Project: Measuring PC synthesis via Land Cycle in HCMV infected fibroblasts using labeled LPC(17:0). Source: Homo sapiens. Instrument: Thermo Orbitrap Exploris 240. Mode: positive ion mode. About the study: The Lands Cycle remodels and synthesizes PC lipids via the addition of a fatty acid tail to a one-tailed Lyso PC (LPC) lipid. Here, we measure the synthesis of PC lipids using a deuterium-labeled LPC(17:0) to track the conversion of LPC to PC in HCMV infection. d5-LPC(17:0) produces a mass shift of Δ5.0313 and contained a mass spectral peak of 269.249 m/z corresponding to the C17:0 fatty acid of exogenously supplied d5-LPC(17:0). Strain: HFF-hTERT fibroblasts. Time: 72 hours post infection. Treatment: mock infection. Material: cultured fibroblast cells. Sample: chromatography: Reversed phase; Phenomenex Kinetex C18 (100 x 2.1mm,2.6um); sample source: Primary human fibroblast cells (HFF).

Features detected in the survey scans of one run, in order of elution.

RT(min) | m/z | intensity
7.88 | 572.488 | 1.4e5
7.88 | 690.543 | 1.3e5
7.88 | 891.590 | 1.2e5
7.88 | 850.555 | 1.2e5
7.89 | 570.481 | 1.8e5
7.89 | 601.522 | 1.6e5
7.89 | 700.253 | 1.5e5
7.89 | 642.531 | 1.1e5
7.89 | 251.164 | 1.1e5
7.89 | 731.577 | 1.1e5
7.89 | 669.585 | 9.6e4
7.90 | 659.447 | 2.5e5
7.91 | 818.566 | 3.2e5
7.91 | 862.632 | 2.3e5
7.91 | 796.523 | 1.8e5
7.92 | 569.478 | 3.8e5
7.92 | 840.637 | 3.7e5
7.92 | 589.514 | 3.4e5
7.92 | 692.559 | 2.6e5
7.92 | 668.583 | 2.4e5
7.92 | 1339.884 | 2.2e5
7.92 | 851.635 | 2.0e5
7.92 | 858.521 | 1.5e5
7.92 | 1154.973 | 9.7e4
7.93 | 1144.769 | 4.1e5
7.93 | 814.533 | 3.4e5
7.93 | 588.532 | 3.3e5
7.93 | 1361.864 | 2.8e5
7.93 | 605.550 | 2.6e5
7.93 | 946.718 | 2.3e5
7.93 | 968.701 | 2.1e5
7.93 | 1154.832 | 1.5e5
7.93 | 341.269 | 1.3e5
7.93 | 816.577 | 1.2e5
7.94 | 847.690 | 2.3e5
7.94 | 667.671 | 2.2e5
7.94 | 531.461 | 9.7e4
7.94 | 803.558 | 9.5e4
7.94 | 714.541 | 9.3e4
7.95 | 850.632 | 3.0e5
7.95 | 479.320 | 1.6e5
7.95 | 852.506 | 1.3e5
7.95 | 550.353 | 1.3e5
7.95 | 521.367 | 1.1e5
7.95 | 814.679 | 1.0e5
7.95 | 610.410 | 8.5e4
7.96 | 680.619 | 4.4e5
7.96 | 601.481 | 3.9e5
7.96 | 642.602 | 3.0e5
7.96 | 1145.773 | 2.7e5
7.96 | 561.488 | 2.6e5
7.96 | 776.546 | 1.8e5
7.96 | 601.556 | 1.7e5
7.96 | 860.614 | 1.7e5
7.96 | 325.274 | 1.2e5
7.96 | 692.619 | 1.2e5
7.96 | 685.651 | 1.1e5
7.96 | 666.603 | 1.1e5
7.96 | 420.319 | 8.9e4
7.96 | 853.573 | 8.0e4
7.96 | 573.490 | 7.0e4
7.97 | 563.465 | 2.8e5
7.97 | 1170.785 | 2.7e5
7.97 | 608.525 | 1.1e5
7.97 | 785.526 | 9.9e4
7.97 | 840.548 | 7.9e4
7.97 | 613.480 | 6.6e4
7.98 | 833.649 | 4.2e5
7.98 | 778.576 | 4.1e5
7.98 | 760.524 | 2.8e5
7.98 | 763.729 | 2.7e5
7.98 | 558.509 | 2.3e5
7.98 | 523.472 | 2.1e5
7.98 | 791.565 | 2.0e5
7.98 | 800.559 | 1.9e5
7.98 | 380.352 | 1.1e5
7.98 | 856.667 | 7.8e4
7.98 | 703.574 | 6.4e4
7.99 | 643.607 | 1.2e5
7.99 | 844.606 | 1.1e5
7.99 | 1221.348 | 8.8e4
7.99 | 811.100 | 8.7e4
7.99 | 901.640 | 7.3e4
7.99 | 313.274 | 6.4e4
8.00 | 844.667 | 1.8e5
8.00 | 895.576 | 1.7e5
8.00 | 518.324 | 1.1e5
8.00 | 900.607 | 7.0e4
8.00 | 277.180 | 5.3e4
8.01 | 762.657 | 2.3e5
8.01 | 784.667 | 1.2e5
8.01 | 548.358 | 5.9e4
8.01 | 861.619 | 5.7e4
8.02 | 869.560 | 1.1e5
8.02 | 849.618 | 6.6e4
8.02 | 614.484 | 5.2e4
8.03 | 868.557 | 1.1e5
8.03 | 830.563 | 9.1e4
8.03 | 872.570 | 8.7e4
8.03 | 940.557 | 5.1e4
